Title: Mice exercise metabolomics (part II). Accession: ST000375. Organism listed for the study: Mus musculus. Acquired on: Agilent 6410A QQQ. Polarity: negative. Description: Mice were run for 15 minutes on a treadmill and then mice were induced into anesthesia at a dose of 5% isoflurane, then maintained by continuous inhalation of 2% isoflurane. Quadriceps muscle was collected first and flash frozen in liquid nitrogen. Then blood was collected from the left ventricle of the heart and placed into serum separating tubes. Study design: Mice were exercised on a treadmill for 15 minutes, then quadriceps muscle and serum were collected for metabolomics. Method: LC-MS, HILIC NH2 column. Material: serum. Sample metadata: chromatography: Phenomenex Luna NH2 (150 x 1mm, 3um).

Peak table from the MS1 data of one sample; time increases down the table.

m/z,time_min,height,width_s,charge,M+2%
157.128,24.50,1.6e3,38,-,-
191.026,24.50,9.1e2,14,-,-
487.286,24.50,8.3e2,32,-,-
552.823,24.50,6.8e2,14,-,-
313.912,24.52,1.6e3,35,-,-
290.908,24.52,8.4e2,17,-,-
372.975,24.54,7.7e2,15,-,-
177.042,24.54,7.4e2,14,-,-
212.936,24.54,7.4e2,13,-,-
249.043,24.55,1.5e3,16,-,-
313.917,24.55,1.4e3,13,-,-
380.909,24.55,1.3e3,32,1,-
198.961,24.55,1.2e3,11,-,-
199.810,24.55,9.2e2,26,-,-
487.279,24.55,6.7e2,10,-,-
260.927,24.57,1.4e3,10,-,-
395.874,24.57,1.2e3,9,-,-
208.078,24.57,8.1e2,17,-,-
294.895,24.57,6.9e2,46,-,-
500.839,24.59,7.1e2,23,-,-
578.819,24.60,1.1e3,177,-,-
439.878,24.60,1.0e3,100,-,-
329.930,24.60,9.5e2,16,-,-
456.835,24.62,1.1e3,97,-,-
261.063,24.62,1.1e3,12,-,-
500.845,24.62,9.1e2,9,-,-
155.950,24.64,1.7e3,53,-,-
414.874,24.64,1.3e3,13,-,-
261.060,24.64,1.1e3,21,-,-
272.885,24.65,1.5e3,5,-,-
196.909,24.65,1.4e3,26,-,-
260.921,24.65,1.4e3,20,-,-
350.866,24.65,1.0e3,23,-,-
441.874,24.65,8.3e2,16,-,-
339.033,24.65,6.8e2,16,-,-
332.920,24.67,1.8e3,26,-,-
174.062,24.69,7.7e2,30,-,-
366.888,24.70,1.5e3,15,-,-
143.110,24.70,9.8e2,12,-,-
199.807,24.70,8.7e2,13,-,-
253.022,24.70,6.9e2,5,-,-
395.869,24.72,1.3e3,30,-,-
398.869,24.72,1.2e3,33,-,-
186.978,24.72,9.4e2,42,-,-
195.814,24.75,1.5e3,31,-,-
255.822,24.75,9.1e2,9,-,-
191.022,24.75,8.7e2,8,-,-
259.923,24.77,1.8e3,6,-,-
276.935,24.77,1.4e3,40,-,-
230.918,24.77,9.2e2,6,-,-
194.910,24.77,9.1e2,9,-,-
473.848,24.77,7.5e2,82,-,-
487.280,24.77,6.9e2,8,-,-
256.244,24.77,6.7e2,10,-,-
329.928,24.79,9.0e2,15,-,-
209.068,24.80,6.7e2,21,-,-
274.887,24.82,1.1e3,6,-,-
412.831,24.84,7.6e2,10,-,-
705.995,24.84,7.4e2,135,-,-
552.819,24.85,7.5e2,31,-,-
143.113,24.85,7.1e2,6,-,-
195.818,24.87,1.3e3,10,-,-
257.825,24.87,9.7e2,6,-,-
208.077,24.87,9.5e2,11,-,-
199.808,24.87,8.8e2,20,-,-
272.887,24.89,1.5e3,7,-,-
176.049,24.89,1.5e3,85,-,-
352.862,24.89,1.1e3,16,-,-
193.056,24.89,8.6e2,18,-,-
255.828,24.89,8.1e2,10,-,-
233.065,24.89,6.9e2,8,-,-
365.894,24.94,1.0e3,16,-,-
156.951,24.95,1.2e3,11,-,-
283.266,24.97,1.3e3,16,-,-
162.841,24.97,1.1e3,33,-,-
350.860,24.97,7.1e2,6,-,-
274.882,24.99,1.0e3,7,-,-
116.964,24.99,8.9e2,33,-,-
230.919,24.99,8.6e2,7,-,-
290.908,25.00,1.1e3,44,-,-
442.870,25.00,1.0e3,22,-,-
705.986,25.00,7.1e2,12,-,-
337.902,25.02,2.3e3,99,-,-
285.101,25.02,9.7e2,37,-,-
219.846,25.02,7.0e2,15,-,-
152.940,25.02,6.6e2,24,-,-
209.937,25.05,2.1e3,48,-,-
274.885,25.05,1.3e3,21,-,-
160.843,25.05,1.2e3,14,-,-
255.826,25.05,1.1e3,6,-,-
259.922,25.07,1.7e3,9,-,-
249.040,25.07,1.3e3,19,-,-
276.932,25.07,1.2e3,9,-,-
260.923,25.07,1.1e3,15,-,-
311.912,25.09,1.7e3,35,-,-
198.958,25.09,1.3e3,11,-,-
157.125,25.09,1.2e3,13,-,-
332.918,25.10,2.0e3,25,-,-
115.079,25.10,8.6e2,47,-,-
208.072,25.10,8.6e2,9,-,-
365.888,25.10,6.9e2,7,-,-
257.824,25.12,1.0e3,12,-,-
299.820,25.12,9.2e2,32,-,-
370.872,25.14,1.2e3,56,-,-
395.873,25.14,1.1e3,17,-,-
195.038,25.14,7.3e2,19,-,-
261.061,25.15,1.2e3,21,-,-
230.920,25.15,8.7e2,22,-,-
372.972,25.15,7.3e2,41,-,-
338.900,25.17,2.0e3,33,-,-
198.959,25.17,1.3e3,7,-,-
156.949,25.17,1.2e3,30,-,-
177.044,25.17,8.1e2,38,-,-
272.887,25.19,1.8e3,49,-,-
199.809,25.19,1.1e3,15,-,-
318.891,25.19,9.6e2,21,-,-
209.072,25.19,6.6e2,13,-,-
313.914,25.24,1.6e3,13,-,-
249.043,25.24,1.4e3,13,-,-
162.844,25.24,8.7e2,10,-,-
196.908,25.25,1.3e3,31,-,-
255.828,25.27,1.1e3,8,-,-
395.868,25.27,9.7e2,11,-,-
325.023,25.27,8.9e2,26,-,-
350.865,25.27,7.2e2,13,-,-
214.918,25.29,2.0e3,87,-,-
293.895,25.29,9.5e2,10,-,-
517.854,25.29,9.0e2,38,-,-
297.825,25.30,1.1e3,9,-,-
143.110,25.30,1.0e3,25,-,-
370.871,25.32,1.2e3,27,-,-
476.842,25.32,8.8e2,44,-,-
260.925,25.34,1.3e3,8,-,-
121.033,25.34,7.3e2,26,-,-
257.820,25.35,1.0e3,6,-,-
578.818,25.35,8.7e2,79,-,-
268.904,25.35,7.1e2,15,-,-
160.845,25.37,1.3e3,11,-,-
208.076,25.37,1.1e3,9,-,-
285.103,25.37,9.1e2,15,-,-
311.912,25.39,1.6e3,29,-,-
195.815,25.39,1.5e3,69,-,-
219.850,25.39,8.2e2,16,-,-
412.828,25.39,7.9e2,41,-,-
356.999,25.39,7.1e2,15,-,-
134.898,25.39,6.8e2,20,-,-
503.277,25.40,7.3e2,38,-,-
414.880,25.42,1.2e3,38,-,-
331.923,25.42,1.1e3,64,-,-
299.824,25.42,1.0e3,27,-,-
294.893,25.42,8.0e2,32,-,-
476.850,25.42,7.9e2,7,-,-
503.285,25.42,7.1e2,18,-,-
160.850,25.44,1.3e3,8,-,-
176.053,25.44,1.2e3,10,-,-
395.873,25.44,1.1e3,19,-,-
313.913,25.45,1.8e3,53,-,-
365.890,25.45,7.3e2,14,-,-
259.929,25.47,1.7e3,9,-,-
283.273,25.47,1.1e3,9,1,-
276.942,25.47,1.1e3,9,-,-
197.811,25.49,1.8e3,64,-,-
352.861,25.49,1.3e3,68,-,-
473.845,25.49,7.4e2,9,-,-
519.849,25.49,6.8e2,9,-,-
208.073,25.50,1.0e3,18,-,-
372.979,25.50,6.9e2,14,-,-
260.925,25.52,1.3e3,17,-,-
143.113,25.52,9.4e2,21,-,-
578.823,25.52,8.2e2,10,-,-
116.970,25.52,7.7e2,9,-,-
475.845,25.54,1.0e3,69,-,-
261.064,25.55,1.2e3,14,-,-
248.980,25.55,1.2e3,9,-,-
194.913,25.55,1.1e3,17,-,-
212.934,25.55,7.3e2,44,-,-
332.918,25.57,1.8e3,29,-,-
152.946,25.57,7.0e2,14,-,-
283.267,25.59,1.5e3,48,-,-
193.058,25.59,8.5e2,24,-,-
134.902,25.59,8.0e2,21,-,-
209.073,25.59,7.4e2,10,-,-
256.245,25.59,6.9e2,8,-,-
157.127,25.60,1.2e3,35,-,-
248.047,25.60,7.0e2,23,-,-
249.042,25.62,1.5e3,9,-,-
155.952,25.62,1.4e3,14,-,-
156.951,25.62,1.2e3,14,-,-
230.918,25.62,8.7e2,13,-,-
293.897,25.62,7.3e2,17,-,-
173.080,25.62,6.7e2,36,-,-
370.876,25.64,1.1e3,8,-,-
487.285,25.64,9.5e2,71,-,-
259.926,25.65,2.0e3,37,-,-
318.891,25.65,9.4e2,18,-,-
500.842,25.65,8.6e2,62,-,-
473.849,25.65,7.6e2,58,-,-
261.060,25.67,1.5e3,25,-,-
255.826,25.67,1.1e3,9,-,-
116.965,25.67,8.5e2,12,-,-
174.063,25.67,7.6e2,16,-,-
59.019,25.69,6.8e2,20,-,-
156.948,25.70,1.2e3,9,-,-
456.831,25.70,8.6e2,12,-,-
299.827,25.72,9.9e2,14,-,-
398.870,25.74,1.0e3,7,-,-
395.868,25.75,1.1e3,7,-,-
155.949,25.77,1.3e3,7,-,-
397.866,25.77,1.1e3,12,-,-
276.935,25.79,1.4e3,41,-,-
475.844,25.79,9.0e2,59,-,-
186.976,25.80,9.2e2,25,-,-
299.823,25.82,1.1e3,33,-,-
441.878,25.82,7.9e2,24,-,-
155.951,25.85,1.7e3,51,-,-
289.913,25.85,1.1e3,93,-,-
442.872,25.85,9.3e2,33,-,-
318.892,25.85,9.2e2,15,-,-
268.903,25.85,6.6e2,7,-,-
380.909,25.87,1.3e3,34,-,-
487.290,25.87,7.6e2,13,-,-
209.072,25.87,7.4e2,19,-,-
248.977,25.89,1.6e3,25,-,-
193.060,25.89,8.9e2,23,-,-
365.895,25.89,8.3e2,63,-,-
156.950,25.90,1.3e3,19,-,-
299.826,25.90,9.0e2,6,-,-
199.810,25.90,8.8e2,23,-,-
119.033,25.92,1.7e3,9,-,-
297.828,25.92,1.4e3,45,-,-
283.271,25.92,1.0e3,5,-,-
256.240,25.92,8.9e2,25,-,-
476.849,25.92,6.6e2,7,-,-
272.890,25.95,1.7e3,23,-,-
397.871,25.95,1.4e3,9,-,-
370.873,25.95,1.3e3,39,-,-
157.128,25.97,1.3e3,24,-,-
412.826,25.97,9.1e2,35,-,-
293.894,25.97,7.6e2,14,-,-
219.851,25.97,7.3e2,27,-,-
211.934,25.97,6.8e2,13,-,-
191.024,26.00,8.7e2,26,-,-
212.933,26.00,6.6e2,8,-,-
255.826,26.02,1.2e3,20,-,-
257.824,26.02,1.0e3,46,-,-
439.879,26.02,9.1e2,22,-,-
476.842,26.02,7.7e2,15,-,-
350.862,26.02,7.5e2,17,-,-
249.042,26.04,1.6e3,23,-,-
414.882,26.04,1.3e3,14,-,-
380.912,26.04,1.2e3,24,-,-
248.051,26.04,6.6e2,14,-,-
285.103,26.05,1.1e3,36,-,-
334.150,26.05,6.9e2,30,-,-
260.921,26.07,1.4e3,13,-,-
397.867,26.07,1.2e3,36,-,-
176.049,26.09,1.6e3,40,-,-
230.920,26.09,1.1e3,55,-,-
174.060,26.09,8.4e2,9,-,-
366.890,26.10,1.5e3,47,-,-
441.874,26.10,8.3e2,27,-,-
191.027,26.10,7.2e2,7,-,-
259.925,26.12,2.0e3,18,-,-
196.909,26.12,1.4e3,26,-,-
198.958,26.12,1.2e3,39,-,-
442.870,26.12,9.7e2,7,-,-
297.825,26.14,1.4e3,13,-,-
186.978,26.14,1.1e3,21,-,-
329.926,26.15,1.3e3,76,-,-
283.271,26.17,1.4e3,12,-,-
318.892,26.17,8.6e2,32,-,-
143.113,26.17,8.5e2,24,-,-
157.125,26.20,1.3e3,6,-,-
325.023,26.22,8.9e2,49,-,-
476.845,26.22,6.8e2,33,-,-
259.923,26.24,1.7e3,6,-,-
395.870,26.24,1.2e3,33,-,-
261.059,26.24,1.0e3,9,-,-
293.892,26.24,8.4e2,9,-,-
350.860,26.24,6.9e2,15,-,-
456.833,26.25,1.0e3,30,1,-
209.067,26.25,8.4e2,20,-,-
116.967,26.25,8.0e2,16,-,-
311.915,26.27,1.8e3,36,-,-
338.900,26.27,1.6e3,33,-,-
249.040,26.27,1.4e3,10,-,-
268.906,26.27,7.2e2,29,-,-
365.891,26.29,7.5e2,29,-,-
372.973,26.29,6.9e2,20,-,-
398.867,26.30,1.2e3,59,-,-
380.907,26.30,1.1e3,23,-,-
259.928,26.32,1.8e3,9,-,-
283.267,26.32,1.7e3,24,-,-
260.924,26.32,1.4e3,17,-,-
235.187,26.32,6.6e2,7,-,-
475.850,26.34,9.0e2,8,-,-
352.863,26.35,1.1e3,24,-,-
442.872,26.35,9.3e2,26,-,-
439.882,26.35,9.1e2,24,-,-
196.910,26.37,1.4e3,21,-,-
143.116,26.37,7.2e2,7,-,-
337.905,26.40,2.0e3,7,-,-
156.948,26.40,1.4e3,24,-,-
395.875,26.40,1.0e3,22,-,-
115.083,26.40,8.5e2,8,-,-
487.281,26.40,8.2e2,9,-,-
880.018,26.40,7.0e2,15,-,-
152.943,26.42,8.6e2,32,-,-
332.920,26.44,2.0e3,46,1,-
289.912,26.44,1.2e3,20,-,-
331.923,26.45,1.4e3,56,-,-
268.904,26.45,7.4e2,17,-,-
259.924,26.47,2.0e3,6,-,-
214.919,26.47,2.0e3,24,-,-
311.916,26.47,1.8e3,21,-,-
195.813,26.47,1.3e3,9,-,-
337.903,26.49,2.3e3,11,-,-
338.898,26.49,2.0e3,14,-,-
283.268,26.49,1.2e3,19,-,-
366.892,26.50,1.5e3,34,-,-
414.880,26.50,1.2e3,27,-,-
115.081,26.50,7.7e2,17,-,-
350.862,26.50,7.4e2,16,-,-
193.060,26.52,7.8e2,7,-,-
313.914,26.54,1.3e3,10,-,-
116.967,26.54,9.6e2,18,-,-
221.848,26.57,8.4e2,22,-,-
257.824,26.59,1.3e3,18,-,-
329.926,26.59,9.1e2,18,-,-
276.935,26.60,1.3e3,29,-,-
208.076,26.60,1.2e3,14,-,-
397.871,26.60,1.0e3,15,-,-
235.929,26.60,6.7e2,14,-,-
332.924,26.62,1.6e3,12,-,-
285.103,26.62,1.2e3,13,-,-
486.260,26.62,7.8e2,6,-,-
259.927,26.64,2.1e3,31,-,-
156.953,26.65,1.2e3,24,-,-
333.806,26.65,7.2e2,12,-,-
160.847,26.67,2.0e3,14,-,-
261.062,26.70,1.5e3,17,-,-
329.930,26.70,1.1e3,10,-,-
194.943,26.70,9.5e2,10,-,-
256.242,26.70,6.9e2,21,-,-
197.816,26.72,2.1e3,13,-,-
338.906,26.72,1.1e3,15,-,-
395.871,26.72,9.3e2,10,-,-
173.082,26.72,7.5e2,54,-,-
263.065,26.72,7.3e2,9,-,-
487.290,26.74,2.3e3,14,-,-
313.918,26.74,9.6e2,23,-,-
460.247,26.74,7.6e2,7,-,-
290.912,26.74,7.4e2,7,-,-
177.048,26.75,1.1e3,16,-,-
199.811,26.75,1.0e3,28,-,-
137.943,26.75,7.8e2,19,-,-
446.248,26.75,7.8e2,7,-,-
152.947,26.75,7.0e2,14,-,-
192.080,26.77,8.5e2,8,-,-
186.980,26.79,1.2e3,49,-,-
299.825,26.80,1.7e3,24,-,-
332.920,26.80,1.5e3,8,-,-
276.938,26.80,1.1e3,9,-,-
513.293,26.80,8.1e2,13,-,-
230.990,26.80,6.7e2,11,-,-
214.921,26.82,1.6e3,8,-,-
339.044,26.82,7.4e2,14,-,-
365.897,26.82,7.0e2,20,-,-
197.813,26.84,2.3e3,8,-,-
119.032,26.84,2.1e3,10,-,-
337.907,26.84,1.8e3,20,-,-
196.911,26.84,1.6e3,14,-,-
477.268,26.84,1.3e3,19,-,-
338.901,26.84,1.3e3,7,-,-
315.256,26.84,1.2e3,10,-,-
502.269,26.84,7.6e2,8,-,-
416.272,26.85,1.0e3,21,-,-
447.280,26.85,9.8e2,14,-,-
209.942,26.87,2.1e3,7,-,-
310.912,26.87,2.0e3,18,-,-
283.270,26.87,1.5e3,14,-,-
211.937,26.87,1.2e3,43,-,-
315.261,26.87,8.5e2,12,-,-
293.899,26.87,7.9e2,16,-,-
230.996,26.87,7.2e2,12,-,-
230.921,26.87,6.6e2,7,-,-
157.129,26.89,1.7e3,28,-,-
261.062,26.89,1.6e3,10,-,-
236.184,26.89,9.4e2,9,-,-
115.082,26.89,9.4e2,5,-,-
271.165,26.90,1.5e3,10,-,-
635.360,26.90,1.2e3,17,-,-
116.968,26.90,1.1e3,7,-,-
517.276,26.90,1.1e3,20,1,-
221.853,26.90,9.1e2,11,-,-
460.240,26.90,8.9e2,29,-,-
390.257,26.90,8.3e2,14,-,-
59.021,26.90,7.1e2,20,-,-
330.982,26.92,1.9e3,21,-,-
171.145,26.92,1.8e3,16,-,-
